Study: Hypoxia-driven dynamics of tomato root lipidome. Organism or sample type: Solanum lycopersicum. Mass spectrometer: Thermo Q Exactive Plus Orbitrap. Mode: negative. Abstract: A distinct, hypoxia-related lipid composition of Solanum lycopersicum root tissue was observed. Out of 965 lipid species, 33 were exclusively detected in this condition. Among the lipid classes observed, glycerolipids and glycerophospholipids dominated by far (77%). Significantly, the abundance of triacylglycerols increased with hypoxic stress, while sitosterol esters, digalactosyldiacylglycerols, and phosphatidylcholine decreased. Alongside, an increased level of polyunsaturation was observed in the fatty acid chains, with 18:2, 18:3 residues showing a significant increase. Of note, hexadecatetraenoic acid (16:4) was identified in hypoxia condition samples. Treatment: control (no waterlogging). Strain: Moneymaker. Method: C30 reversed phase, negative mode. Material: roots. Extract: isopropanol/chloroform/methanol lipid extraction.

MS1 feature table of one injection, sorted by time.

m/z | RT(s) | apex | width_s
313.0788 | 1447 | 4.9e4 | 6
928.7015 | 1448 | 2.4e5 | 9
966.7527 | 1450 | 5.0e4 | 6
912.7150 | 1453 | 6.2e4 | 7
983.7321 | 1456 | 2.2e5 | 7
146.9224 | 1457 | 3.6e5 | 261
840.6474 | 1457 | 2.8e5 | 11
991.7456 | 1459 | 1.4e5 | 7
112.9976 | 1459 | 1.1e5 | 20
158.8916 | 1460 | 4.9e4 | 10
726.6620 | 1462 | 3.3e5 | 6
127.0387 | 1462 | 1.4e5 | 10
794.6496 | 1462 | 1.3e5 | 8
341.2405 | 1462 | 6.3e4 | 24
852.6482 | 1463 | 3.8e5 | 8
156.9800 | 1463 | 3.7e5 | 27
258.9008 | 1463 | 1.2e5 | 21
161.8930 | 1463 | 7.6e4 | 24
100.9447 | 1463 | 5.5e4 | 13
113.9249 | 1465 | 3.0e5 | 25
219.8782 | 1465 | 2.2e5 | 23
114.9327 | 1465 | 2.1e5 | 24
190.8876 | 1465 | 1.6e5 | 23
160.8916 | 1465 | 1.5e5 | 23
187.8880 | 1465 | 1.2e5 | 23
188.8871 | 1465 | 1.1e5 | 23
911.6827 | 1465 | 9.7e4 | 7
598.1911 | 1465 | 8.2e4 | 24
164.8944 | 1465 | 7.1e4 | 24
124.9900 | 1465 | 6.6e4 | 25
200.8582 | 1465 | 6.5e4 | 23
186.8872 | 1465 | 6.0e4 | 13
438.2093 | 1465 | 5.6e4 | 21
173.9252 | 1465 | 4.9e4 | 25
157.8999 | 1465 | 4.9e4 | 24
145.9225 | 1467 | 3.7e5 | 24
222.8777 | 1467 | 3.4e5 | 24
220.8770 | 1467 | 2.5e5 | 23
216.8791 | 1467 | 2.1e5 | 23
224.8798 | 1467 | 1.6e5 | 21
221.8783 | 1467 | 1.5e5 | 23
643.1787 | 1467 | 1.3e5 | 23
218.8774 | 1467 | 1.3e5 | 23
156.8938 | 1467 | 1.2e5 | 24
248.9603 | 1467 | 1.2e5 | 10
159.8928 | 1467 | 1.2e5 | 24
184.8890 | 1467 | 1.0e5 | 24
192.8897 | 1467 | 7.4e4 | 24
336.8556 | 1467 | 6.9e4 | 20
236.9300 | 1467 | 6.1e4 | 24
206.8827 | 1467 | 5.5e4 | 25
197.9625 | 1467 | 5.4e4 | 10
101.9227 | 1467 | 5.4e4 | 24
113.0230 | 1468 | 3.1e5 | 10
916.7014 | 1468 | 2.4e5 | 10
101.9323 | 1468 | 2.1e5 | 24
162.8924 | 1468 | 2.0e5 | 24
738.6619 | 1468 | 1.8e5 | 8
189.9203 | 1468 | 1.6e5 | 24
189.8882 | 1468 | 7.2e4 | 24
213.9101 | 1468 | 7.0e4 | 24
290.8657 | 1468 | 5.4e4 | 24
193.9307 | 1468 | 4.9e4 | 62
134.8934 | 1470 | 3.2e5 | 21
212.8491 | 1470 | 1.0e5 | 16
136.8904 | 1470 | 9.0e4 | 26
210.8483 | 1470 | 7.9e4 | 19
697.5779 | 1470 | 7.5e4 | 5
206.8501 | 1470 | 6.4e4 | 21
214.8510 | 1470 | 5.5e4 | 13
416.2275 | 1470 | 5.4e4 | 24
371.2239 | 1472 | 1.5e5 | 24
208.8481 | 1472 | 5.0e4 | 20
209.8492 | 1473 | 6.3e4 | 21
793.6565 | 1473 | 6.2e4 | 6
989.5787 | 1473 | 5.4e4 | 6
415.2239 | 1475 | 1.8e5 | 25
118.9352 | 1475 | 5.3e4 | 24
768.6724 | 1476 | 6.5e4 | 11
145.0495 | 1478 | 4.1e5 | 42
138.0184 | 1478 | 3.0e5 | 28
551.1987 | 1478 | 3.0e5 | 11
133.9223 | 1478 | 2.2e5 | 25
437.2057 | 1478 | 1.9e5 | 21
142.9278 | 1478 | 1.6e5 | 24
407.1688 | 1478 | 1.3e5 | 10
127.0387 | 1478 | 1.3e5 | 18
926.6855 | 1478 | 1.2e5 | 8
145.9301 | 1478 | 1.2e5 | 24
118.9255 | 1478 | 1.2e5 | 24
130.9277 | 1478 | 1.2e5 | 24
160.9173 | 1478 | 9.9e4 | 24
134.9206 | 1478 | 7.3e4 | 11
299.9191 | 1478 | 6.7e4 | 24
102.9308 | 1478 | 5.2e4 | 28
597.1887 | 1480 | 2.2e5 | 11
997.7480 | 1480 | 1.8e5 | 8
248.9603 | 1480 | 1.4e5 | 9
131.9143 | 1480 | 1.1e5 | 24
726.6615 | 1480 | 9.1e4 | 7
160.9782 | 1480 | 8.7e4 | 24
251.8853 | 1480 | 5.7e4 | 8
102.9320 | 1480 | 4.9e4 | 29
845.6509 | 1481 | 9.8e4 | 6
176.9123 | 1483 | 1.3e5 | 9
112.9976 | 1485 | 8.8e4 | 11
239.0596 | 1486 | 7.2e4 | 9
313.0787 | 1486 | 7.1e4 | 4
165.0399 | 1486 | 6.9e4 | 4
852.6387 | 1487 | 5.3e4 | 12
112.9975 | 1489 | 9.4e4 | 4
806.6496 | 1489 | 8.2e4 | 13
817.6506 | 1489 | 5.4e4 | 7
828.6492 | 1490 | 3.5e5 | 7
137.0232 | 1490 | 1.8e5 | 580
127.0387 | 1491 | 1.3e5 | 12
551.1989 | 1493 | 4.5e5 | 16
597.1889 | 1493 | 3.4e5 | 17
942.7171 | 1493 | 3.3e5 | 8
145.9301 | 1493 | 1.2e5 | 22
112.9975 | 1493 | 1.0e5 | 8
112.9785 | 1493 | 9.1e4 | 12
158.8918 | 1493 | 6.3e4 | 10
118.9352 | 1493 | 6.1e4 | 22
112.9800 | 1494 | 2.5e5 | 42
180.9724 | 1494 | 1.6e5 | 16
206.9722 | 1494 | 1.0e5 | 21
164.8945 | 1494 | 7.6e4 | 19
288.8649 | 1494 | 6.7e4 | 18
340.8597 | 1494 | 6.5e4 | 15
342.8550 | 1496 | 1.7e5 | 16
341.8575 | 1496 | 1.7e5 | 17
184.8890 | 1496 | 1.1e5 | 18
183.8971 | 1496 | 8.5e4 | 19
332.8267 | 1496 | 8.2e4 | 13
294.9503 | 1496 | 6.8e4 | 15
343.8527 | 1496 | 5.4e4 | 18
173.9253 | 1496 | 5.0e4 | 17
113.0233 | 1498 | 3.4e5 | 16
113.9249 | 1498 | 3.0e5 | 16
112.9443 | 1498 | 1.6e5 | 10
980.7691 | 1498 | 1.4e5 | 5
156.8938 | 1498 | 1.3e5 | 19
213.9102 | 1498 | 1.2e5 | 16
130.9278 | 1498 | 9.8e4 | 20
271.0162 | 1498 | 9.3e4 | 15
299.9192 | 1498 | 8.5e4 | 17
284.8672 | 1498 | 6.6e4 | 18
280.8983 | 1498 | 6.0e4 | 11
176.9123 | 1498 | 5.1e4 | 16
219.8782 | 1499 | 3.0e5 | 18
118.9229 | 1499 | 2.5e5 | 18
112.9804 | 1499 | 2.2e5 | 15
162.8924 | 1499 | 2.1e5 | 19
114.9885 | 1499 | 1.9e5 | 17
100.9245 | 1499 | 1.8e5 | 20
221.8784 | 1499 | 1.6e5 | 18
290.8657 | 1499 | 1.1e5 | 18
319.8728 | 1499 | 9.9e4 | 10
129.8780 | 1499 | 7.4e4 | 13
336.8559 | 1499 | 7.0e4 | 16
287.8661 | 1499 | 6.7e4 | 16
173.8682 | 1499 | 6.4e4 | 15
322.7976 | 1499 | 6.0e4 | 10
102.9306 | 1499 | 5.4e4 | 19
257.9084 | 1499 | 5.2e4 | 13
222.8778 | 1501 | 4.0e5 | 18
145.9225 | 1501 | 3.5e5 | 19
156.9800 | 1501 | 3.3e5 | 23
220.8771 | 1501 | 2.7e5 | 18
437.2058 | 1501 | 2.4e5 | 19
114.9327 | 1501 | 2.1e5 | 20
216.8792 | 1501 | 2.1e5 | 19
101.9323 | 1501 | 2.0e5 | 19
224.8799 | 1501 | 1.7e5 | 18
218.8775 | 1501 | 1.5e5 | 18
258.9008 | 1501 | 1.4e5 | 16
187.8880 | 1501 | 1.3e5 | 19
643.1788 | 1501 | 1.2e5 | 17
188.8871 | 1501 | 1.1e5 | 18
251.8853 | 1501 | 9.6e4 | 15
197.9625 | 1501 | 9.4e4 | 15
210.9160 | 1501 | 6.7e4 | 18
134.9206 | 1501 | 6.5e4 | 19
583.1360 | 1501 | 6.5e4 | 15
329.9016 | 1501 | 6.4e4 | 15
241.8563 | 1501 | 6.2e4 | 10
334.8549 | 1501 | 5.9e4 | 16
200.8581 | 1501 | 5.7e4 | 19
312.7690 | 1501 | 5.2e4 | 10
133.9224 | 1503 | 2.3e5 | 20
190.8876 | 1503 | 1.8e5 | 18
160.8917 | 1503 | 1.5e5 | 18
159.8929 | 1503 | 1.5e5 | 19
407.1689 | 1503 | 1.2e5 | 18
161.8930 | 1503 | 8.5e4 | 19
189.8882 | 1503 | 8.2e4 | 18
186.8872 | 1503 | 7.1e4 | 20
192.8897 | 1503 | 6.8e4 | 19
193.0376 | 1503 | 6.5e4 | 125
170.8324 | 1503 | 6.0e4 | 16
165.8363 | 1503 | 5.5e4 | 13
112.9802 | 1504 | 2.2e5 | 18
959.7327 | 1504 | 8.1e4 | 6
208.8482 | 1504 | 6.9e4 | 11
206.8827 | 1504 | 5.9e4 | 19
112.9907 | 1504 | 5.8e4 | 24
134.8934 | 1506 | 3.1e5 | 19
112.9455 | 1506 | 2.3e5 | 15
212.8491 | 1506 | 1.4e5 | 15
136.8905 | 1506 | 1.1e5 | 16
209.8493 | 1506 | 1.1e5 | 13
210.8484 | 1506 | 1.1e5 | 18
206.8502 | 1506 | 9.8e4 | 11
214.8510 | 1506 | 5.7e4 | 16
696.6520 | 1507 | 5.1e4 | 6
112.9976 | 1509 | 9.2e4 | 10
752.6777 | 1511 | 2.3e5 | 8
113.0233 | 1511 | 2.1e5 | 4
842.6649 | 1513 | 6.2e4 | 7
859.6673 | 1516 | 2.4e5 | 6
236.0826 | 1516 | 2.0e5 | 568
239.0596 | 1516 | 1.5e5 | 6
313.0789 | 1516 | 8.9e4 | 4
223.0280 | 1516 | 7.9e4 | 6
165.0399 | 1516 | 7.3e4 | 6
545.4939 | 1517 | 8.3e4 | 6
665.5884 | 1517 | 5.3e4 | 6
112.9719 | 1517 | 5.0e4 | 8
158.8920 | 1519 | 7.2e4 | 11
113.9249 | 1521 | 3.1e5 | 74
117.9177 | 1521 | 1.7e5 | 13
740.6779 | 1521 | 1.6e5 | 8
189.9204 | 1521 | 1.6e5 | 83
287.8662 | 1521 | 7.7e4 | 23
336.8558 | 1521 | 7.1e4 | 24
200.8583 | 1521 | 6.7e4 | 24
329.9019 | 1521 | 6.7e4 | 10
101.9227 | 1521 | 5.3e4 | 34
138.0185 | 1522 | 3.2e5 | 18
142.9279 | 1522 | 1.6e5 | 109
127.0388 | 1522 | 1.4e5 | 37
222.0304 | 1522 | 6.6e4 | 260
163.8393 | 1524 | 9.0e4 | 19
112.9726 | 1524 | 6.8e4 | 19
112.9802 | 1526 | 2.6e5 | 15
437.2059 | 1526 | 2.5e5 | 24
210.9160 | 1526 | 7.1e4 | 21
258.9008 | 1527 | 1.1e5 | 23
165.8364 | 1527 | 7.4e4 | 21
193.9307 | 1527 | 5.8e4 | 73
180.9723 | 1529 | 1.4e5 | 23
160.9174 | 1529 | 1.1e5 | 113
643.1787 | 1529 | 1.0e5 | 21
183.8971 | 1529 | 9.2e4 | 26
170.8324 | 1529 | 8.5e4 | 19
288.8650 | 1529 | 8.0e4 | 24
168.8353 | 1529 | 7.3e4 | 21
627.5727 | 1529 | 6.4e4 | 8
190.8587 | 1529 | 5.1e4 | 19
118.9229 | 1530 | 2.4e5 | 24
112.9976 | 1530 | 1.1e5 | 18
131.9144 | 1530 | 9.6e4 | 57
241.8564 | 1530 | 7.0e4 | 11
332.8266 | 1530 | 6.0e4 | 19
173.8682 | 1530 | 5.8e4 | 21
280.8983 | 1530 | 5.8e4 | 11
227.9816 | 1530 | 5.5e4 | 19
129.8781 | 1530 | 5.1e4 | 19
180.8832 | 1530 | 5.0e4 | 23
117.9273 | 1532 | 4.5e5 | 100
117.9177 | 1532 | 1.6e5 | 97
271.0162 | 1532 | 1.1e5 | 21
251.8853 | 1532 | 9.3e4 | 21
319.8727 | 1532 | 8.8e4 | 11
118.9352 | 1532 | 7.3e4 | 27
294.9503 | 1532 | 6.5e4 | 13
206.8828 | 1532 | 6.2e4 | 26
551.1988 | 1534 | 3.5e5 | 23
597.1889 | 1534 | 2.7e5 | 23
144.0655 | 1534 | 1.6e5 | 813
197.9625 | 1534 | 1.3e5 | 13
407.1689 | 1534 | 1.2e5 | 24
644.1812 | 1534 | 6.4e4 | 21
583.1363 | 1534 | 4.9e4 | 21
112.9875 | 1535 | 1.9e5 | 49
160.9783 | 1535 | 7.4e4 | 64
483.1956 | 1535 | 5.7e4 | 21
885.6829 | 1537 | 2.3e5 | 8
873.6833 | 1537 | 7.2e4 | 7
826.6333 | 1537 | 6.9e4 | 7
145.0495 | 1539 | 4.3e5 | 46
239.0596 | 1540 | 2.7e5 | 6
165.0399 | 1540 | 1.7e5 | 6
313.0788 | 1540 | 1.7e5 | 6
223.0280 | 1540 | 9.8e4 | 6
135.8936 | 1540 | 5.7e4 | 34
136.8905 | 1542 | 1.5e5 | 39
754.6935 | 1542 | 7.4e4 | 6
868.6803 | 1545 | 1.1e5 | 7
117.9350 | 1550 | 3.9e5 | 57
112.9805 | 1550 | 2.5e5 | 45
112.9976 | 1550 | 8.8e4 | 15
237.0804 | 1550 | 7.4e4 | 297
332.8266 | 1552 | 5.0e4 | 16
197.9625 | 1553 | 3.0e5 | 7
271.0161 | 1553 | 1.7e5 | 18
170.8324 | 1553 | 1.5e5 | 13
163.8393 | 1553 | 1.5e5 | 13
165.8364 | 1553 | 1.5e5 | 10
899.6987 | 1553 | 1.4e5 | 8
183.8971 | 1553 | 1.2e5 | 20
168.8353 | 1553 | 1.1e5 | 15
241.8564 | 1553 | 9.8e4 | 10
154.9727 | 1553 | 9.2e4 | 7
280.8984 | 1553 | 9.0e4 | 8
195.0244 | 1553 | 8.4e4 | 5
190.8587 | 1553 | 8.0e4 | 13
158.8921 | 1553 | 7.9e4 | 18
173.8682 | 1553 | 7.7e4 | 11
294.9502 | 1553 | 7.5e4 | 18
172.8293 | 1553 | 7.4e4 | 13
243.8534 | 1553 | 7.4e4 | 10
246.8523 | 1553 | 5.4e4 | 7
146.9649 | 1553 | 5.3e4 | 8
129.8780 | 1553 | 5.2e4 | 20
887.6984 | 1556 | 3.3e5 | 8
856.6804 | 1556 | 7.8e4 | 7
113.0242 | 1558 | 1.3e5 | 11
247.1187 | 1558 | 7.3e4 | 424
641.5882 | 1560 | 3.4e5 | 8
239.0596 | 1560 | 1.4e5 | 7
165.0400 | 1560 | 1.0e5 | 8
313.0788 | 1560 | 9.7e4 | 7
223.0280 | 1560 | 5.4e4 | 10
112.9446 | 1561 | 2.2e5 | 11
112.9975 | 1561 | 9.8e4 | 19
551.1988 | 1563 | 3.7e5 | 20
112.9808 | 1563 | 2.6e5 | 36
597.1888 | 1563 | 2.4e5 | 11
643.1789 | 1563 | 9.8e4 | 23
251.8853 | 1563 | 9.3e4 | 18
319.8728 | 1563 | 8.2e4 | 8
113.0230 | 1565 | 3.4e5 | 54
437.2059 | 1565 | 2.6e5 | 18
112.9803 | 1565 | 2.4e5 | 41
214.8460 | 1566 | 1.1e5 | 32
135.8936 | 1569 | 6.3e4 | 15
113.0237 | 1571 | 1.7e5 | 5
882.6960 | 1573 | 1.7e5 | 7
127.0387 | 1573 | 1.3e5 | 24
178.8582 | 1573 | 6.7e4 | 15
193.8542 | 1573 | 6.5e4 | 24
210.8484 | 1574 | 2.1e5 | 26
209.8493 | 1574 | 2.0e5 | 24
208.8483 | 1574 | 1.4e5 | 32
196.8539 | 1574 | 7.9e4 | 29
194.8532 | 1574 | 7.1e4 | 50
112.9726 | 1574 | 5.2e4 | 36
239.0596 | 1576 | 1.3e5 | 8
112.9977 | 1576 | 9.5e4 | 33
913.7144 | 1578 | 3.2e5 | 6
113.0230 | 1578 | 3.2e5 | 24
655.6037 | 1578 | 8.5e4 | 13
127.0388 | 1579 | 1.4e5 | 70
887.6983 | 1581 | 1.0e5 | 7
333.8561 | 1582 | 6.5e4 | 47
112.9458 | 1584 | 2.2e5 | 15
643.1791 | 1584 | 7.3e4 | 19
644.1808 | 1584 | 5.3e4 | 18
113.0239 | 1586 | 1.9e5 | 11
397.8891 | 1587 | 5.7e4 | 8
190.8876 | 1589 | 3.3e5 | 49
154.9727 | 1589 | 3.1e5 | 6
163.8393 | 1589 | 3.0e5 | 10
170.8324 | 1589 | 3.0e5 | 8
165.8364 | 1589 | 2.9e5 | 8
195.0244 | 1589 | 2.6e5 | 6
261.9142 | 1589 | 2.3e5 | 23
241.8564 | 1589 | 2.0e5 | 6
235.0847 | 1589 | 1.8e5 | 364
183.8971 | 1589 | 1.8e5 | 8
129.8781 | 1589 | 1.4e5 | 6
172.8292 | 1589 | 1.4e5 | 8
243.8535 | 1589 | 1.4e5 | 6
173.8682 | 1589 | 1.4e5 | 6
280.8984 | 1589 | 1.3e5 | 8
251.8853 | 1589 | 1.3e5 | 8
264.9345 | 1589 | 1.3e5 | 5
319.8729 | 1589 | 1.2e5 | 8
190.8587 | 1589 | 1.2e5 | 10
246.8524 | 1589 | 1.2e5 | 6
294.9504 | 1589 | 1.0e5 | 10
175.8653 | 1589 | 1.0e5 | 6
167.8332 | 1589 | 8.9e4 | 11
293.0492 | 1589 | 8.9e4 | 8
329.9018 | 1589 | 8.7e4 | 10
320.0601 | 1589 | 7.8e4 | 8
146.9649 | 1589 | 7.0e4 | 8
332.8267 | 1589 | 6.8e4 | 8
